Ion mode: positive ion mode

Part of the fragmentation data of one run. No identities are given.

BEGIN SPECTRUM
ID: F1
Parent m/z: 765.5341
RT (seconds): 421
      m/z         I
 761.5823         1
 765.5338       100
END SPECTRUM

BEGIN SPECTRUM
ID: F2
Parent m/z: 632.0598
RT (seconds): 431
      m/z         I
  89.0586         5
 133.0844        17
 177.1136        11
 188.1042         4
 232.1273         5
 333.1911         5
 366.2686         4
 628.4252         7
 628.9048         5
 629.4106        10
 629.5132         4
 630.0470         5
 630.4096        15
 632.0573       100
END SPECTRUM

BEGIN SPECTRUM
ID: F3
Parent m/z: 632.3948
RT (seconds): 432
      m/z         I
  89.0599        10
 133.0876        10
 144.0775         5
 166.0907         5
 177.1096         7
 188.1026         6
 210.1157         6
 624.7216         8
 629.4044         8
 629.9075         5
 630.4102        15
 630.4678         6
 630.7387        19
 632.3959       100
END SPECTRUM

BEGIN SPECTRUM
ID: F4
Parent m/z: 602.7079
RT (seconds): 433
      m/z         I
  89.0601        10
 133.0847         6
 144.0755         4
 166.0878         3
 177.1101         7
 210.1154         3
 254.1445         4
 276.1539         3
 595.3721         3
 599.4153         4
 600.4335         3
 600.6896         4
 601.0511        13
 602.7080       100
END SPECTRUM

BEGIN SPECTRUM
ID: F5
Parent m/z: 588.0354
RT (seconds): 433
      m/z         I
  89.0594        11
 124.0821         3
 133.0865         8
 144.0753         4
 166.0890         4
 177.1111         9
 188.1030         5
 344.2550         4
 580.7108         3
 584.8860         5
 585.3904         4
 586.0308         4
 586.3677         7
 588.0324       100
END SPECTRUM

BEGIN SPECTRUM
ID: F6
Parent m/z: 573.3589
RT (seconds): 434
      m/z         I
  89.0600        11
 111.1175         2
 124.0786         5
 133.0872        12
 166.0882         5
 177.1118         6
 188.1023         7
 210.1181         7
 221.1375         3
 276.1553         3
 571.3535         6
 571.4241         3
 571.6982         9
 573.3568       100
END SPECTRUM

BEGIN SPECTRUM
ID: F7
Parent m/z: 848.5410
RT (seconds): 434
      m/z         I
  89.0574         2
 133.0880         2
 177.1127         3
 184.0715         2
 283.2622         6
 284.2698         2
 424.3533         3
 425.3566         2
 446.3372         1
 546.4286         1
 845.5372         2
 846.0605        12
 846.5646        12
 848.5389       100
END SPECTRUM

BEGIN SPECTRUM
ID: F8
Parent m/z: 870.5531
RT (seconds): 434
      m/z         I
  89.0584         2
 133.0853         4
 177.1111         3
 283.2622         6
 424.3529         3
 446.3333        10
 447.3284         2
 837.5402         2
 838.0546         2
 867.5517         4
 867.6075         6
 868.0709        14
 868.5792        14
 870.5516       100
END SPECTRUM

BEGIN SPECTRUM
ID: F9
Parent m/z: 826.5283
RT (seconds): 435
      m/z         I
  89.0604         1
 133.0859         3
 177.1113         2
 199.1270         1
 283.2620         5
 284.2672         1
 309.1896         1
 377.2166         1
 823.5229         3
 823.5743         3
 824.0488        12
 824.5542        16
 824.9937         1
 826.5259       100
END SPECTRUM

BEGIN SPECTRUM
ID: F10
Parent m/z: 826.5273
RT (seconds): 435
      m/z         I
  87.0420         1
  89.0601         2
 133.0851         3
 177.1132         1
 221.1399         1
 283.2635         2
 793.5244         1
 815.5375         1
 816.0303         1
 822.5413         1
 823.5701         7
 824.0469        15
 824.5501        15
 826.5256       100
END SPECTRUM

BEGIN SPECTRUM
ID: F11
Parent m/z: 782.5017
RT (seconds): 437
      m/z         I
  89.0600         1
 133.0849         3
 177.1114         2
 221.1388         1
 265.1608         1
 283.2620         2
 313.3106         1
 771.5176         1
 772.0137         1
 779.4876         1
 779.5484         3
 780.0226        17
 780.5247        15
 782.5009       100
END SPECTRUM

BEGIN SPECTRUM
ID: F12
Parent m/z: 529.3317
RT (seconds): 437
      m/z         I
  89.0593         9
 133.0881         6
 145.0203         2
 155.0987         3
 166.0904         3
 177.1110         6
 188.1045         3
 210.1171         3
 232.1259         2
 254.1430         5
 525.2714         2
 527.3440         4
 527.6563         4
 529.3309       100
END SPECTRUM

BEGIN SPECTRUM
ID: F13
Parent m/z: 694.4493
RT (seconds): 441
      m/z         I
  89.0599         4
 133.0854         3
 177.1111         2
 199.1260         1
 221.1389         1
 243.1508         1
 265.1653         1
 283.2621         3
 683.4556         2
 691.4490         1
 691.4945         3
 691.9708        12
 692.4702         8
 694.4476       100
END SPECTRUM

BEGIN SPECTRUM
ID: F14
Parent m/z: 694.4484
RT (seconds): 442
      m/z         I
  89.0600         4
 133.0852         4
 177.1112         4
 221.1385         3
 243.1516         1
 265.1638         2
 283.2614         2
 683.4590         1
 683.9574         2
 691.4371         1
 691.4958         3
 691.9682        13
 692.4722        10
 694.4476       100
END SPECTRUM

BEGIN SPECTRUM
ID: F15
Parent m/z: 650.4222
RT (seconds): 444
      m/z         I
  89.0591         2
 133.0854         3
 177.1107         2
 199.1242         1
 221.1390         1
 243.1530         1
 265.1627         1
 283.2627         2
 639.4297         2
 639.9342         1
 647.4707         3
 647.9446         7
 648.4487         8
 650.4216       100
END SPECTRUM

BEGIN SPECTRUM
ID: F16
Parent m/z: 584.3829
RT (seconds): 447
      m/z         I
  89.0596         3
 133.0849         4
 155.0985         1
 177.1113         4
 199.1252         1
 221.1387         2
 232.1284         1
 283.2641         1
 573.3923         2
 573.8947         3
 581.3706         1
 581.9011         5
 582.4056         4
 584.3823       100
END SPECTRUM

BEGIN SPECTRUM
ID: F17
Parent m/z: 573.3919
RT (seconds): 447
      m/z         I
  89.0596       100
 133.0853        67
 144.0770        40
 166.0909        68
 177.1103        51
 188.1027        54
 210.1163        58
 232.1275        37
 254.1415        51
 461.2708        38
 570.3566        61
 570.8572        43
 571.4133        31
 573.4001        55
END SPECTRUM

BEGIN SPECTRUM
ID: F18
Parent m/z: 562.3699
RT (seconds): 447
      m/z         I
  89.0597         4
 133.0850         4
 155.0989         1
 177.1120         3
 188.1029         1
 199.1236         1
 221.1390         2
 283.2641         1
 551.3765         2
 551.8768         2
 559.4207         2
 559.8875         4
 560.3939         3
 562.3688       100
END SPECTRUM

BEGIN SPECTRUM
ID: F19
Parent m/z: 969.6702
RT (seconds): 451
      m/z         I
 965.7110         1
 966.7219         1
 967.6436         1
 969.6696       100
END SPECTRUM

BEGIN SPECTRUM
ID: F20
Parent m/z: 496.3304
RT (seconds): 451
      m/z         I
  89.0605         4
 133.0853         6
 155.0973         2
 177.1124         6
 188.1013         2
 199.1237         2
 210.1150         2
 221.1406         1
 373.2155         2
 485.3378         2
 485.8378         2
 493.3300         1
 493.8406         1
 496.3293       100
END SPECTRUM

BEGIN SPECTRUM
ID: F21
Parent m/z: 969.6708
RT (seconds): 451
      m/z         I
 133.0856         1
 523.3615         1
 965.7175         2
 966.6520         1
 966.7132         1
 967.6135         1
 967.6708         1
 967.7174         1
 969.6693       100
END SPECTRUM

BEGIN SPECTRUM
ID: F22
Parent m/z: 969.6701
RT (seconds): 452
      m/z         I
 133.0820         1
 153.0903         1
 965.7360         1
 966.7170         1
 967.6622         1
 967.6967         1
 969.6686       100
END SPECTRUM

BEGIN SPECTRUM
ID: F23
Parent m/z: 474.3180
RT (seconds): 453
      m/z         I
  89.0599        10
 133.0874         3
 143.1111         1
 155.0981         5
 175.0976         1
 177.1133         6
 199.1314         2
 221.1365         5
 232.1358         2
 239.1680         2
 309.2780         1
 351.2038         2
 471.3699         6
 474.3155       100
END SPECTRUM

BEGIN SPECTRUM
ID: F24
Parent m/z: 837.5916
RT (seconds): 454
      m/z         I
 184.0735         1
 652.5382         1
 833.6085         1
 833.6468         1
 834.5263         1
 834.6483         1
 835.5586         1
 835.6312         1
 837.5906       100
END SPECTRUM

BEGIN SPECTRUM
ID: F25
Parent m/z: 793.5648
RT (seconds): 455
      m/z         I
 133.0827         1
 184.0730         1
 789.5031         1
 789.5618         1
 789.6143         2
 790.4965         1
 790.5488         1
 790.6159         1
 791.5187         1
 793.5651       100
END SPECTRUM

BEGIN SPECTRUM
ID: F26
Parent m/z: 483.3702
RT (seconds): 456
      m/z         I
  83.0880         3
  89.0592         4
 113.0707         5
 124.0839         3
 125.0972         3
 171.0995         5
 181.1297         3
 189.1113        10
 227.1301         6
 254.1410         3
 463.3642         3
 464.3770         5
 481.3501        98
 483.3703       100
END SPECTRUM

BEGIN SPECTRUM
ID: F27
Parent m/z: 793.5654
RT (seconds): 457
      m/z         I
 184.0715         1
 789.5365         1
 789.6110         1
 790.0044         1
 790.5084         1
 790.5507         1
 790.6120         1
 791.5325         1
 791.6077         1
 793.5654       100
END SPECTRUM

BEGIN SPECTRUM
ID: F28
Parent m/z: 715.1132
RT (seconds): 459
      m/z         I
  89.0578         4
 133.0857         9
 155.1008         3
 232.1273         4
 499.3681         4
 693.4469         4
 707.7911         5
 711.4745         4
 712.1489         4
 712.4370         4
 712.7787         6
 713.1168        10
 713.4573        23
 715.1120       100
END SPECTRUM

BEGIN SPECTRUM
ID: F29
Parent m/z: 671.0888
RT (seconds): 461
      m/z         I
  89.0589         6
 133.0868         4
 144.0790         4
 177.1129         6
 210.1153         2
 232.1297         2
 301.8434         3
 663.4179         2
 663.7647         4
 667.4317         2
 668.4570         2
 669.0995        11
 669.4402         9
 671.0884       100
END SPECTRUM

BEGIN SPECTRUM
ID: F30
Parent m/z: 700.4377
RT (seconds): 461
      m/z         I
  89.0597         8
 133.0847        10
 166.0918         4
 177.1120         6
 188.1027         5
 232.1309         4
 314.2428         4
 401.2256         4
 639.5087         3
 683.5295         5
 697.4658         7
 698.4489        14
 698.7894        15
 700.4413       100
END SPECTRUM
